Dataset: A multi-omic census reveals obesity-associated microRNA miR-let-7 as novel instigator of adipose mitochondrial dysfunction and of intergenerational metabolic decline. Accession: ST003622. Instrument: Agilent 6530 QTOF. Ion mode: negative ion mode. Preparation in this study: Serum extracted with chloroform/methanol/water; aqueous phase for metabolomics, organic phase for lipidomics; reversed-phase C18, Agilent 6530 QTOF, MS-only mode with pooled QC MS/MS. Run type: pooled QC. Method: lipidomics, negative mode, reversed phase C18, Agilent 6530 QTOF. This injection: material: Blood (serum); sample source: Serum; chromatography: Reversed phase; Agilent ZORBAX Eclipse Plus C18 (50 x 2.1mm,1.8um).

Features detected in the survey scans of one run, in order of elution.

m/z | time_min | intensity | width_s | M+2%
752.535 | 5.72 | 1.0e3 | 5 | -
876.610 | 5.72 | 1.7e3 | 7 | -
256.236 | 5.72 | 1.6e3 | 23 | -
1090.617 | 5.72 | 1.2e3 | 6 | 31
1084.600 | 5.72 | 9.3e2 | 8 | 33
374.993 | 5.72 | 9.3e2 | 16 | -
143.992 | 5.73 | 1.7e3 | 9 | -
778.593 | 5.73 | 1.1e3 | 7 | -
241.217 | 5.73 | 1.1e3 | 16 | -
572.477 | 5.73 | 9.9e2 | 4 | 40
309.172 | 5.73 | 9.1e2 | 3 | -
700.526 | 5.74 | 2.2e3 | 7 | -
650.496 | 5.74 | 1.2e3 | 5 | -
172.031 | 5.76 | 9.1e2 | 7 | -
287.994 | 5.77 | 9.7e2 | 6 | -
626.535 | 5.77 | 2.1e3 | 6 | 20
265.148 | 5.77 | 1.1e3 | 21 | -
1002.596 | 5.78 | 2.0e3 | 7 | -
269.247 | 5.78 | 1.1e3 | 5 | -
821.572 | 5.78 | 1.3e3 | 7 | -
537.507 | 5.78 | 1.3e3 | 6 | -
848.611 | 5.78 | 2.1e3 | 8 | -
186.039 | 5.79 | 9.2e2 | 16 | -
277.183 | 5.79 | 1.1e3 | 2 | -
822.564 | 5.79 | 9.4e2 | 7 | -
831.571 | 5.80 | 1.9e3 | 1 | -
831.557 | 5.80 | 2.0e3 | 5 | -
653.466 | 5.81 | 1.4e3 | 5 | -
639.567 | 5.81 | 1.0e3 | 8 | -
644.529 | 5.82 | 1.6e3 | 6 | 20
363.250 | 5.82 | 9.8e2 | 9 | -
767.543 | 5.83 | 1.1e3 | 9 | -
292.022 | 5.83 | 1.3e3 | 2 | -
239.092 | 5.84 | 1.2e3 | 2 | -
752.593 | 5.84 | 9.8e2 | 2 | -
119.126 | 5.84 | 2.1e3 | 10 | -
234.976 | 5.84 | 2.0e3 | 10 | -
128.034 | 5.85 | 9.6e2 | 5 | -
172.034 | 5.85 | 9.5e2 | 2 | -
203.032 | 5.85 | 1.1e3 | 4 | -
795.574 | 5.86 | 2.0e3 | 6 | -
285.184 | 5.86 | 9.4e2 | 5 | -
812.622 | 5.86 | 1.0e3 | 8 | -
791.543 | 5.86 | 9.5e2 | 3 | -
1680.204 | 5.87 | 1.3e3 | 7 | -
929.624 | 5.87 | 1.2e3 | 14 | -
726.538 | 5.88 | 1.4e3 | 9 | -
752.600 | 5.88 | 1.1e3 | 6 | -
748.746 | 5.88 | 1.0e3 | 3 | -
1678.199 | 5.88 | 2.0e3 | 7 | -
892.847 | 5.89 | 1.6e3 | 2 | -
923.588 | 5.89 | 1.5e3 | 7 | -
292.031 | 5.89 | 9.8e2 | 2 | -
975.614 | 5.89 | 1.7e3 | 10 | -
217.122 | 5.89 | 9.9e2 | 3 | -
368.364 | 5.89 | 9.5e2 | 2 | -
1034.328 | 5.90 | 1.0e3 | 2 | -
277.183 | 5.90 | 1.1e3 | 3 | -
368.358 | 5.91 | 1.0e3 | 3 | -
279.231 | 5.91 | 1.7e3 | 2 | -
547.436 | 5.92 | 2.1e3 | 5 | -
1026.597 | 5.92 | 1.3e3 | 10 | -
511.350 | 5.92 | 9.9e2 | 12 | -
400.144 | 5.92 | 9.6e2 | 7 | -
283.030 | 5.93 | 1.0e3 | 6 | -
831.538 | 5.93 | 9.7e2 | 4 | -
155.002 | 5.94 | 1.3e3 | 8 | -
817.640 | 5.94 | 1.9e3 | 9 | -
179.058 | 5.94 | 9.9e2 | 2 | -
854.585 | 5.95 | 1.3e3 | 4 | -
751.545 | 5.95 | 2.0e3 | 7 | -
172.031 | 5.95 | 1.0e3 | 8 | -
489.394 | 5.96 | 1.4e3 | 6 | -
269.245 | 5.96 | 9.9e2 | 14 | -
197.050 | 5.96 | 1.2e3 | 18 | -
352.214 | 5.97 | 1.0e3 | 13 | -
300.009 | 5.97 | 9.1e2 | 13 | -
772.624 | 5.97 | 2.0e3 | 6 | -
101.000 | 5.97 | 1.1e3 | 2 | -
119.125 | 5.98 | 2.1e3 | 10 | -
838.640 | 5.98 | 1.1e3 | 8 | -
239.095 | 5.98 | 2.1e3 | 7 | -
375.180 | 5.98 | 1.6e3 | 9 | -
265.145 | 5.98 | 1.1e3 | 1 | -
292.029 | 5.98 | 1.1e3 | 3 | -
253.034 | 5.98 | 9.4e2 | 7 | -
778.617 | 5.99 | 1.5e3 | 7 | -
277.185 | 5.99 | 1.3e3 | 5 | -
906.550 | 5.99 | 1.1e3 | 5 | -
805.985 | 5.99 | 1.0e3 | 46 | -
773.629 | 5.99 | 9.4e2 | 7 | -
217.123 | 5.99 | 9.1e2 | 4 | -
1114.616 | 5.99 | 1.1e3 | 7 | -
918.622 | 5.99 | 1.3e3 | 7 | -
898.597 | 5.99 | 9.2e2 | 3 | -
341.112 | 6.00 | 9.8e2 | 15 | -
976.622 | 6.00 | 1.4e3 | 8 | -
283.033 | 6.00 | 1.1e3 | 7 | -
241.217 | 6.00 | 1.0e3 | 12 | -
369.299 | 6.01 | 1.8e3 | 5 | -
902.605 | 6.01 | 1.5e3 | 6 | -
400.144 | 6.01 | 1.1e3 | 5 | -
769.551 | 6.05 | 1.9e3 | 6 | -
449.360 | 6.05 | 1.9e3 | 13 | -
770.603 | 6.05 | 1.4e3 | 7 | -
760.528 | 6.05 | 1.2e3 | 8 | -
256.236 | 6.06 | 1.6e3 | 27 | -
1012.553 | 6.06 | 1.3e3 | 4 | -
931.552 | 6.06 | 1.1e3 | 6 | -
225.005 | 6.06 | 1.0e3 | 8 | -
563.433 | 6.06 | 1.8e3 | 6 | -
774.554 | 6.07 | 1.1e3 | 4 | -
309.175 | 6.07 | 9.1e2 | 6 | -
374.991 | 6.07 | 1.3e3 | 14 | -
150.999 | 6.07 | 9.4e2 | 20 | -
265.149 | 6.07 | 9.8e2 | 6 | -
1013.558 | 6.07 | 9.3e2 | 4 | -
930.552 | 6.08 | 2.1e3 | 7 | -
352.211 | 6.08 | 1.1e3 | 12 | -
642.567 | 6.08 | 2.1e3 | 8 | -
375.175 | 6.08 | 1.2e3 | 1 | -
582.546 | 6.08 | 1.1e3 | 6 | -
475.404 | 6.09 | 1.9e3 | 11 | -
563.443 | 6.09 | 1.6e3 | 1 | -
796.586 | 6.09 | 1.2e3 | 6 | -
277.184 | 6.09 | 1.3e3 | 24 | -
1116.633 | 6.09 | 1.2e3 | 8 | 37
1028.611 | 6.09 | 1.2e3 | 10 | -
227.201 | 6.10 | 1.1e3 | 39 | -
121.032 | 6.10 | 1.1e3 | 3 | -
393.373 | 6.10 | 1.0e3 | 11 | -
285.182 | 6.10 | 1.2e3 | 12 | -
563.452 | 6.11 | 1.2e3 | 4 | -
269.245 | 6.11 | 1.0e3 | 7 | -
854.622 | 6.11 | 9.2e2 | 5 | -
154.999 | 6.11 | 1.1e3 | 2 | -
283.031 | 6.11 | 1.0e3 | 1 | -
798.637 | 6.12 | 9.2e2 | 6 | -
422.129 | 6.12 | 1.2e3 | 3 | -
489.278 | 6.12 | 1.1e3 | 21 | -
565.447 | 6.12 | 1.1e3 | 7 | -
940.627 | 6.12 | 1.0e3 | 6 | -
101.002 | 6.12 | 9.8e2 | 5 | -
269.089 | 6.13 | 1.3e3 | 17 | -
241.215 | 6.13 | 9.4e2 | 4 | -
313.078 | 6.14 | 2.1e3 | 6 | -
209.003 | 6.14 | 1.1e3 | 9 | -
165.040 | 6.14 | 1.1e3 | 5 | -
545.012 | 6.14 | 9.2e2 | 6 | -
925.659 | 6.16 | 1.2e3 | 6 | -
702.542 | 6.16 | 1.5e3 | 8 | -
119.155 | 6.16 | 1.1e3 | 4 | -
225.007 | 6.16 | 9.1e2 | 4 | -
224.025 | 6.17 | 1.8e3 | 64 | -
181.071 | 6.19 | 1.5e3 | 24 | -
265.147 | 6.19 | 1.0e3 | 12 | -
256.238 | 6.20 | 1.4e3 | 8 | -
171.098 | 6.20 | 1.2e3 | 3 | -
363.248 | 6.20 | 1.0e3 | 11 | -
595.537 | 6.20 | 9.9e2 | 7 | -
792.555 | 6.20 | 2.0e3 | 7 | 24
772.585 | 6.20 | 1.4e3 | 7 | -
906.627 | 6.20 | 1.1e3 | 9 | -
155.000 | 6.20 | 1.1e3 | 8 | -
337.234 | 6.20 | 1.5e3 | 35 | -
579.394 | 6.20 | 1.2e3 | 24 | -
335.219 | 6.20 | 1.0e3 | 2 | -
1012.629 | 6.20 | 9.4e2 | 7 | -
882.623 | 6.21 | 2.2e3 | 11 | -
1092.631 | 6.21 | 1.4e3 | 11 | -
197.050 | 6.21 | 1.4e3 | 28 | -
1168.616 | 6.21 | 9.5e2 | 10 | -
1004.612 | 6.21 | 1.3e3 | 10 | -
822.582 | 6.21 | 1.3e3 | 9 | -
283.032 | 6.21 | 1.2e3 | 7 | -
253.031 | 6.21 | 1.1e3 | 11 | -
832.592 | 6.21 | 1.0e3 | 2 | -
171.134 | 6.21 | 9.9e2 | 14 | -
300.010 | 6.21 | 9.0e2 | 14 | -
876.621 | 6.22 | 1.3e3 | 8 | -
970.614 | 6.22 | 1.2e3 | 5 | -
489.276 | 6.22 | 1.0e3 | 2 | -
883.627 | 6.23 | 1.5e3 | 10 | -
976.625 | 6.23 | 1.2e3 | 9 | -
1086.615 | 6.23 | 1.2e3 | 10 | -
852.614 | 6.23 | 1.0e3 | 9 | -
952.649 | 6.23 | 1.5e3 | 8 | -
832.604 | 6.23 | 9.8e2 | 2 | -
352.215 | 6.24 | 1.0e3 | 6 | -
969.611 | 6.24 | 2.2e3 | 5 | -
306.026 | 6.24 | 1.6e3 | 18 | -
465.307 | 6.25 | 1.9e3 | 74 | -
951.673 | 6.25 | 1.8e3 | 8 | -
769.560 | 6.25 | 1.4e3 | 7 | -
101.002 | 6.25 | 1.3e3 | 10 | -
287.994 | 6.25 | 1.0e3 | 2 | -
878.626 | 6.27 | 1.3e3 | 8 | -
830.627 | 6.27 | 1.2e3 | 10 | -
489.276 | 6.28 | 1.2e3 | 2 | -
475.211 | 6.28 | 9.2e2 | 24 | -
